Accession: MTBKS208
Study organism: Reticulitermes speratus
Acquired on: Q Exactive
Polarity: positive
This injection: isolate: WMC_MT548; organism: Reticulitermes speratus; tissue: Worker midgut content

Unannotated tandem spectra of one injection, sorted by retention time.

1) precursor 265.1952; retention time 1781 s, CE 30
abundant [> 25 %] at m/z 97.008; 84.961; 139.073; 163.028; 127.073; 205.075; 139.055.
less abundant [5–25 %] at m/z 145.018; 87.045; 149.024; 59.050; 102.971; 78.998; 181.102; 223.085; 90.977; 112.896; 181.039; 135.004; 225.102; 101.061; 101.097.
low abundance [≤ 5 %] at m/z 110.931.

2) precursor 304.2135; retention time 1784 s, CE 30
abundant [> 25 %] at m/z 111.117; 69.071.
less abundant [5–25 %] at m/z 112.121; 199.170.
low abundance [≤ 5 %] at m/z 71.050.

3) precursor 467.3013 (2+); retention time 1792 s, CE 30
abundant [> 25 %] at m/z 89.061; 133.086; 177.112.
less abundant [5–25 %] at m/z 91.593; 149.118; 80.055; 102.068; 87.045; 73.029; 124.081; 283.175; 155.099; 134.090; 221.139.
low abundance [≤ 5 %] at m/z 117.092; 318.585; 73.066; 789.687; 90.064; 265.167; 290.265; 770.215; 815.918; 125.362; 220.334; 178.116; 87.082; 135.102.

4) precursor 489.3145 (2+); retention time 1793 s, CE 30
abundant [> 25 %] at m/z 89.061; 133.086; 177.113.
less abundant [5–25 %] at m/z 87.045; 149.118; 102.068; 73.029; 155.099; 327.252; 221.139; 91.596; 91.590; 124.081; 80.055; 131.071; 283.176; 134.090; 117.091.
low abundance [≤ 5 %] at m/z 107.071; 706.157; 573.765; 437.786; 413.820; 532.335; 130.634; 199.125; 132.685; 192.275.

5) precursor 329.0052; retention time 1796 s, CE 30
abundant [> 25 %] at m/z 98.985.
less abundant [5–25 %] at m/z 184.970; 159.042; 227.017; 174.992.
low abundance [≤ 5 %] at m/z 176.989; 90.977; 80.034; 118.066.

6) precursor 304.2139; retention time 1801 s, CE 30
abundant [> 25 %] at m/z 111.117; 69.071.
less abundant [5–25 %] at m/z 199.170; 112.121.
low abundance [≤ 5 %] at m/z 71.050.

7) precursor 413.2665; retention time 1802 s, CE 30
abundant [> 25 %] at m/z 251.003; 269.014; 413.266; 311.061; 155.042.
less abundant [5–25 %] at m/z 53.961; 68.101; 60.071.

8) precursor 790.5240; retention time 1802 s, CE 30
abundant [> 25 %] at m/z 109.102; 491.376; 449.255; 314.282; 501.084; 95.087; 69.071; 268.190.

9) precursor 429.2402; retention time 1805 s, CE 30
abundant [> 25 %] at m/z 327.078; 204.131; 197.799; 71.086; 90.956; 129.162; 55.963; 59.085.

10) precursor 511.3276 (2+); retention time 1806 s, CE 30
abundant [> 25 %] at m/z 89.061; 133.086; 91.592; 177.113.
less abundant [5–25 %] at m/z 87.045; 124.081; 73.029; 362.654; 102.068; 178.116; 109.461; 101.279; 182.254; 131.070; 114.713; 131.931; 75.395.

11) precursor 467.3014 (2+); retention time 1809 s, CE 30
abundant [> 25 %] at m/z 89.060; 133.086; 177.113.
less abundant [5–25 %] at m/z 91.595; 149.118; 87.045; 102.068; 80.055; 73.029; 221.138; 124.081; 155.100; 134.089.
low abundance [≤ 5 %] at m/z 107.071; 117.091; 199.125; 178.845; 201.510; 198.600; 92.660; 90.978; 130.380; 185.928; 88.767; 73.066; 83.754.

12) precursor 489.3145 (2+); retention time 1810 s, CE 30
abundant [> 25 %] at m/z 89.060; 133.086; 177.112.
less abundant [5–25 %] at m/z 87.045; 327.253; 91.595; 102.068; 149.118; 221.139; 73.029; 155.099; 80.055; 90.064; 199.628; 134.090; 107.071.
low abundance [≤ 5 %] at m/z 233.808; 137.909; 115.076; 92.221; 238.284; 125.712; 89.745; 78.103; 68.338.

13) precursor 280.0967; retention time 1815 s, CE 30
abundant [> 25 %] at m/z 149.024.
less abundant [5–25 %] at m/z 135.946; 150.027; 209.081; 153.956; 179.001; 90.977; 221.046; 57.071; 191.070; 160.990; 177.993.
low abundance [≤ 5 %] at m/z 280.097; 118.943; 196.003; 136.953; 210.085; 167.035; 130.979; 220.041; 101.060.

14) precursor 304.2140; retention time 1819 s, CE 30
abundant [> 25 %] at m/z 111.117; 69.071.
less abundant [5–25 %] at m/z 112.121; 199.170.

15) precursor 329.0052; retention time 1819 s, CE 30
abundant [> 25 %] at m/z 98.985.
less abundant [5–25 %] at m/z 184.969; 159.042; 174.993; 227.016; 176.990; 90.977.
low abundance [≤ 5 %] at m/z 185.797.

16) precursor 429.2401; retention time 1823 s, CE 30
abundant [> 25 %] at m/z 203.129; 90.978; 270.019; 89.036.

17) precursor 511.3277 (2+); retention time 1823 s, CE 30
abundant [> 25 %] at m/z 89.061; 133.086; 91.591; 177.113.
less abundant [5–25 %] at m/z 87.045; 91.597; 73.029; 80.055; 102.068; 221.140; 149.117; 88.741; 188.371; 605.877; 346.798; 80.355; 157.593; 93.589.

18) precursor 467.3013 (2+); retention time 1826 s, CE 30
abundant [> 25 %] at m/z 89.061; 133.086; 177.113.
less abundant [5–25 %] at m/z 91.593; 102.068; 87.045; 149.118; 124.081; 80.055; 73.029; 283.175; 131.071; 155.100.
low abundance [≤ 5 %] at m/z 117.092; 146.094; 107.071; 168.108; 158.672; 484.245; 603.801; 207.219; 73.065; 134.090; 75.884; 85.101.

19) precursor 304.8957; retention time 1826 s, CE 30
abundant [> 25 %] at m/z 111.117; 69.071.
less abundant [5–25 %] at m/z 112.121; 199.170.
low abundance [≤ 5 %] at m/z 71.050.

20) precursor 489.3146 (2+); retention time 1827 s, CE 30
abundant [> 25 %] at m/z 89.060; 133.086; 177.112.
less abundant [5–25 %] at m/z 87.045; 327.254; 80.055; 102.068; 149.118; 124.081; 73.029; 199.126; 91.592; 283.176; 107.071.
low abundance [≤ 5 %] at m/z 90.064; 224.963; 131.071; 265.165; 247.795; 99.441; 221.590; 293.914; 356.592; 221.139; 91.076.

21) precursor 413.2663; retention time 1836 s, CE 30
abundant [> 25 %] at m/z 269.014; 311.060; 251.005; 301.142.
less abundant [5–25 %] at m/z 287.026; 411.490; 413.268; 110.874; 233.810; 161.971; 85.947.

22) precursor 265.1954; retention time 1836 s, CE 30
abundant [> 25 %] at m/z 97.008; 84.961; 163.028; 139.073; 127.073; 205.074; 139.055; 145.018.
less abundant [5–25 %] at m/z 181.102; 59.050; 102.971; 78.998; 87.045; 181.039; 149.024; 101.060; 223.086; 225.103; 90.977; 57.071; 135.004; 112.896; 203.191; 161.114.
low abundance [≤ 5 %] at m/z 88.994; 130.085; 92.101; 56.903.

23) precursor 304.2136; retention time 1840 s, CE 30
abundant [> 25 %] at m/z 111.117; 69.071.
less abundant [5–25 %] at m/z 112.121; 199.170.

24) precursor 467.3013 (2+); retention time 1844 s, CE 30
abundant [> 25 %] at m/z 89.061; 133.086; 177.112.
less abundant [5–25 %] at m/z 87.045; 149.118; 124.081; 80.055; 73.029; 91.592; 102.068; 155.100; 134.090.
low abundance [≤ 5 %] at m/z 199.126; 131.070; 91.597; 73.065; 319.062; 411.253; 480.428; 75.272; 503.804; 212.925; 386.045; 87.081; 69.778; 153.186; 85.532; 104.132.

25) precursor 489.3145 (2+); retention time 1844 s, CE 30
abundant [> 25 %] at m/z 89.061; 133.086; 177.113.
less abundant [5–25 %] at m/z 102.068; 87.045; 80.055; 149.118; 91.590; 124.081; 73.029; 107.071; 327.254; 221.139; 91.596; 117.091; 199.126.
low abundance [≤ 5 %] at m/z 328.256; 283.175; 175.096; 155.099; 463.806; 414.078; 320.098; 124.582; 132.715; 68.690; 212.016; 89.013.

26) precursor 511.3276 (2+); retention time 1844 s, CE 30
abundant [> 25 %] at m/z 89.061; 133.086; 177.113.
less abundant [5–25 %] at m/z 91.592; 149.117; 87.045; 80.055; 927.087; 168.108; 288.631; 889.076; 134.090; 124.082; 672.467; 526.939; 404.017; 133.872; 142.493; 111.482; 197.425; 78.985.

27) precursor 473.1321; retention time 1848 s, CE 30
abundant [> 25 %] at m/z 473.138; 207.120; 397.471; 214.803; 282.251; 54.021.

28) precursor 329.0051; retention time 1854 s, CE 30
abundant [> 25 %] at m/z 98.985.
less abundant [5–25 %] at m/z 184.970; 159.042; 174.993; 227.016; 176.990.
low abundance [≤ 5 %] at m/z 90.977; 239.096; 304.119; 114.983; 282.350; 61.974.

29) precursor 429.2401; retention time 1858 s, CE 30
abundant [> 25 %] at m/z 327.080; 236.175; 277.059; 308.856; 339.900; 371.786; 121.102; 256.890; 56.964.

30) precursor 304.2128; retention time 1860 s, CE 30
abundant [> 25 %] at m/z 111.117; 69.071.
less abundant [5–25 %] at m/z 112.121; 199.170.

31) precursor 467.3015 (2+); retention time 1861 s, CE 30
abundant [> 25 %] at m/z 89.061; 133.086; 177.112.
less abundant [5–25 %] at m/z 91.593; 102.068; 149.118; 80.055; 87.045; 124.081; 90.064; 221.140; 73.066; 107.071; 131.071; 73.029.
low abundance [≤ 5 %] at m/z 283.177; 111.073; 134.090; 155.100; 265.167; 199.125; 327.200; 471.192; 718.451; 178.111; 176.809; 113.178; 159.101.

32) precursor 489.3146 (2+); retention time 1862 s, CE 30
abundant [> 25 %] at m/z 89.061; 133.086; 177.113.
less abundant [5–25 %] at m/z 149.118; 87.045; 80.055; 327.253; 221.138; 102.068; 124.081; 155.099; 73.029; 91.594; 134.090.
low abundance [≤ 5 %] at m/z 178.117; 199.126; 139.084; 978.338; 111.074; 125.495; 90.064; 77.988; 148.069; 93.335; 198.553; 225.264; 107.071; 88.424.

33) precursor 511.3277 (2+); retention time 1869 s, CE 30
abundant [> 25 %] at m/z 89.061; 133.086; 91.595; 177.113.
less abundant [5–25 %] at m/z 87.045; 80.055; 102.068; 149.118; 73.029; 974.633; 107.071; 370.329; 90.063; 324.534; 337.908; 332.819; 221.879; 109.088; 327.591; 103.984.

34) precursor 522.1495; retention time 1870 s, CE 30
abundant [> 25 %] at m/z 299.062; 167.056; 359.029.
less abundant [5–25 %] at m/z 300.063; 344.978; 415.037; 239.096; 201.786; 149.047; 199.939; 281.051; 102.109; 57.928.

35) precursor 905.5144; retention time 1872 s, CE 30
abundant [> 25 %] at m/z 286.991.
less abundant [5–25 %] at m/z 905.516; 305.000.
low abundance [≤ 5 %] at m/z 287.994; 95.086; 601.523; 627.524; 737.748; 346.691; 278.215; 175.050; 301.865; 144.037; 105.861.

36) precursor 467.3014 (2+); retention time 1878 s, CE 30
abundant [> 25 %] at m/z 89.061; 133.086; 177.113.
less abundant [5–25 %] at m/z 91.593; 87.045; 73.029; 221.139; 149.118; 80.056; 102.068; 107.071; 283.178; 124.081.
low abundance [≤ 5 %] at m/z 131.071; 199.126; 134.090; 146.095; 155.099; 87.081; 69.071; 113.060; 198.481; 148.755; 94.857; 339.909; 66.220.

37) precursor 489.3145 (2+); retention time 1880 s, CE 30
abundant [> 25 %] at m/z 89.061; 133.086; 177.112.
less abundant [5–25 %] at m/z 87.045; 206.191; 91.593; 149.118; 73.029; 327.253; 102.068; 221.139; 155.099; 124.081; 80.055; 134.090; 73.066; 431.674.
low abundance [≤ 5 %] at m/z 203.129; 107.071; 90.064; 169.408; 178.116; 562.546; 175.098; 103.382; 105.463; 99.899; 113.078.

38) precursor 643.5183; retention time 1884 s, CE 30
abundant [> 25 %] at m/z 234.222; 206.191; 500.483.
less abundant [5–25 %] at m/z 235.225; 501.483; 258.789.
low abundance [≤ 5 %] at m/z 105.070.

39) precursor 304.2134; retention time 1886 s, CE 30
abundant [> 25 %] at m/z 111.117; 69.071.
less abundant [5–25 %] at m/z 112.121; 199.170.
low abundance [≤ 5 %] at m/z 71.050.

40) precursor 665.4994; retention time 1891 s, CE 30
abundant [> 25 %] at m/z 148.013; 558.486; 540.474.
less abundant [5–25 %] at m/z 613.048; 407.290; 576.169; 524.380; 460.271; 465.190; 84.058; 111.118; 103.867.

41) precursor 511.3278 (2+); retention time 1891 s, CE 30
abundant [> 25 %] at m/z 89.061; 133.086; 91.593; 177.113.
less abundant [5–25 %] at m/z 87.045; 149.118; 221.139; 73.029; 447.088; 102.068; 274.181; 302.876; 114.012; 135.011; 105.161; 93.436; 74.308.

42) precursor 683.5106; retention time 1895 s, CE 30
abundant [> 25 %] at m/z 576.496; 558.489; 148.014; 359.031; 130.003; 683.510; 91.058; 577.497.
less abundant [5–25 %] at m/z 239.094; 559.492; 197.111; 178.795; 65.898; 63.036.

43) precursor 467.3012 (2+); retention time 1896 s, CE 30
abundant [> 25 %] at m/z 89.061; 133.086; 177.112.
less abundant [5–25 %] at m/z 91.594; 149.118; 87.045; 80.055; 124.081; 155.099; 73.029; 107.071; 221.140; 102.068; 175.097.
low abundance [≤ 5 %] at m/z 131.071; 73.065; 795.356; 146.095; 353.950; 87.081; 103.595; 134.089; 199.125; 660.267; 121.123; 283.176; 239.943; 126.372.

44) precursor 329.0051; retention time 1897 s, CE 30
abundant [> 25 %] at m/z 98.985.
less abundant [5–25 %] at m/z 184.969; 159.042; 174.993; 227.017; 176.989; 90.977.
low abundance [≤ 5 %] at m/z 112.896; 250.860; 143.088; 98.027.

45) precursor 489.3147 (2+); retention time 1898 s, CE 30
abundant [> 25 %] at m/z 89.061; 133.086; 177.112.
less abundant [5–25 %] at m/z 91.594; 87.045; 149.118; 73.029; 221.139; 102.068; 155.100; 124.081; 80.055; 327.253; 134.089; 328.256.
low abundance [≤ 5 %] at m/z 957.170; 218.248; 73.065; 98.999; 160.530; 147.186; 178.627; 106.715; 122.491.

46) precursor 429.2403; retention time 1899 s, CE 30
abundant [> 25 %] at m/z 91.591; 109.896; 81.764; 271.587; 342.881; 136.772; 58.176; 83.621.

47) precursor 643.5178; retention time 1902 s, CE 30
abundant [> 25 %] at m/z 206.191.
less abundant [5–25 %] at m/z 207.194; 500.483; 501.486; 234.222.
low abundance [≤ 5 %] at m/z 105.071; 502.490; 336.326; 81.071; 235.225; 189.164; 67.055; 95.086.

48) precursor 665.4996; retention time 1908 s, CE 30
abundant [> 25 %] at m/z 148.014; 558.485; 540.475.
less abundant [5–25 %] at m/z 130.003; 541.479; 559.487; 665.496; 73.998.
low abundance [≤ 5 %] at m/z 96.006; 50.905.

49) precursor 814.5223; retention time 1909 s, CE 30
abundant [> 25 %] at m/z 164.009; 120.967; 387.301; 244.207; 177.212; 163.109; 78.061.

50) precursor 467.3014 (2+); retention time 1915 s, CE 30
abundant [> 25 %] at m/z 89.061; 133.086; 177.113.
less abundant [5–25 %] at m/z 80.055; 87.045; 91.595; 102.069; 149.117; 73.029; 124.081; 107.071; 155.099; 134.089; 73.066.
low abundance [≤ 5 %] at m/z 221.140; 90.064; 117.092; 239.148; 250.096; 89.004; 125.634; 121.141; 71.936.

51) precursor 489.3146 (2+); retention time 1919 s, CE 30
abundant [> 25 %] at m/z 89.061; 133.086; 177.112.
less abundant [5–25 %] at m/z 91.592; 102.068; 124.081; 73.029; 87.045; 149.118; 80.055; 327.252; 221.139; 107.071; 328.257; 199.126; 117.091.
low abundance [≤ 5 %] at m/z 265.164; 825.069; 134.089; 504.302; 499.966; 494.762; 143.091; 329.937; 113.060; 761.872; 639.040; 93.743.
